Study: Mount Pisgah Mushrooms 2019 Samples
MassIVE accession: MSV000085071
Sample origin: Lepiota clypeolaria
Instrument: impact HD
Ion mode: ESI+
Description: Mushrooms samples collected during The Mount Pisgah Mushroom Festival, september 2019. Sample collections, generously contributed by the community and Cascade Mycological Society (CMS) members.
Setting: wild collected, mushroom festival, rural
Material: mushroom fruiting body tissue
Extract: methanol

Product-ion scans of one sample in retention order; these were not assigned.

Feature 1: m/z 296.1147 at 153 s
strong (>30%): 185.0777 161.0248 195.0478 242.1075 228.1098 186.0848
medium (5-30%): 264.1036 154.1105 173.0495 127.0060 125.9986 162.0307 273.1103 229.0716 182.0723 136.0621 198.1042 163.0396 251.1134 170.0524 286.0514 174.0584 151.0233 169.0636 139.0249 205.0019 95.0304 230.0766 218.0510 218.0097 178.0292 133.0257 169.0395 219.1042 175.0410 137.0448

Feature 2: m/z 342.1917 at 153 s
strong (>30%): 158.0947 185.0725 140.0820 296.1841
medium (5-30%): 70.0324 325.1612 139.0617 209.1081 116.0430 184.1140 281.1724 342.1926 278.1726 261.1446 299.1822 282.1568 113.0434 141.0797 279.1522 267.1551 236.1526 95.0566 110.0432 180.0797 127.0078 238.1654 186.0804 253.1763 167.0319 159.0956 249.1443 259.0426 123.0526 261.0565 326.1409 164.0498

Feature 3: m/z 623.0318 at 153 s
strong (>30%): 623.0321 540.0031
medium (5-30%): 477.9838 558.0143 475.9890 393.9628 455.9821 413.9703 331.9444 541.0047 415.9661 351.9514 289.9285

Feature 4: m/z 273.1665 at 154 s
strong (>30%): 114.0273 130.0243 142.0258 84.0140
medium (5-30%): 159.0531 113.0434 96.0148 127.0052 68.0170 84.9990
weak (<5%): 125.9984 127.0858 131.0261 210.1276 185.0772 124.9947 102.0280 98.9856 171.0027 85.0174 143.0283

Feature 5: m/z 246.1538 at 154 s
strong (>30%): 96.0152 132.0399 114.0276 84.0134
medium (5-30%): 103.0094 86.0293 88.0080 68.0177 102.0247
weak (<5%): 127.0059 84.9991 149.0742 110.0326 126.0011 161.0717 93.0399 109.0740 84.0509 103.0300 119.0572 105.0428 135.0602 186.1299 104.0407 172.0900 209.1120

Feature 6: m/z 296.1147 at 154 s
strong (>30%): 185.0764 195.0477 186.0822 161.0226
medium (5-30%): 232.0790 228.1106 182.0720 278.0890 125.9961 162.0319 127.0070 95.0306 294.1688 136.0616 198.1034 166.0388 264.1028 242.1100 218.0541 84.0496 198.0392 249.1050 167.0415 163.0405 173.0475 235.0714 112.0559 120.0533 146.0407 187.0612 184.0712 237.0940 147.0211 272.0500 230.0734 250.0888

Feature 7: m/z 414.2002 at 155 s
strong (>30%): 127.0064
medium (5-30%): 313.1465 372.2222 311.1305 370.2075 145.0181 312.1340 295.1309
weak (<5%): 371.2092 128.0102 314.1482 110.0434 186.0854 185.0762 269.1150 171.0002 129.0025 373.2219 293.1225

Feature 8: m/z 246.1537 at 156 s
strong (>30%): 132.0398 86.0294 88.0091
medium (5-30%): 104.0422 102.0262 114.0272 74.0277
weak (<5%): 87.0318 84.0142 70.0321 133.0426 68.0174 96.0157

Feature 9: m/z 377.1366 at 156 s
strong (>30%): 243.0711 377.1362
medium (5-30%): 172.0652 244.0741 184.1114 216.0581 137.0202 198.0460 200.0618 185.0771
weak (<5%): 149.0708 166.1008 236.1583 359.1256 173.0660 315.2164 127.0062 110.0423

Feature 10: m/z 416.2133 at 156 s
strong (>30%): 127.0065
medium (5-30%): 313.1447 311.1316 372.2205 370.2050 128.0091 185.0761 129.0021 295.1338
weak (<5%): 314.1489 371.2131 373.2246 267.1002 110.0436 129.0748 315.1453 249.0906 116.0444 293.1209 145.0191 269.1176 312.1287 414.2155 171.0004 151.0887 156.0521 306.1182 186.0828 359.1252 123.0540 368.2020 70.0310

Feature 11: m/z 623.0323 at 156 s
strong (>30%): 623.0319 540.0029 477.9846
medium (5-30%): 558.0150 475.9879 393.9629 455.9830 413.9701 415.9645 331.9434 541.0062 351.9511 457.9756
weak (<5%): 289.9285 269.9234

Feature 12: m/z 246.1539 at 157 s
strong (>30%): 132.0400 86.0293 88.0091
medium (5-30%): 104.0417 102.0262 74.0268 84.9984 133.0414 107.0594 230.1113 105.0436 70.0323
weak (<5%): 110.0422 170.0718 241.0148 68.0159 88.0811 114.0263 69.0201 81.0361 87.0306 129.0446 121.0193 95.0550 209.1079 119.0613 160.0664 147.0570 96.0159 151.0588
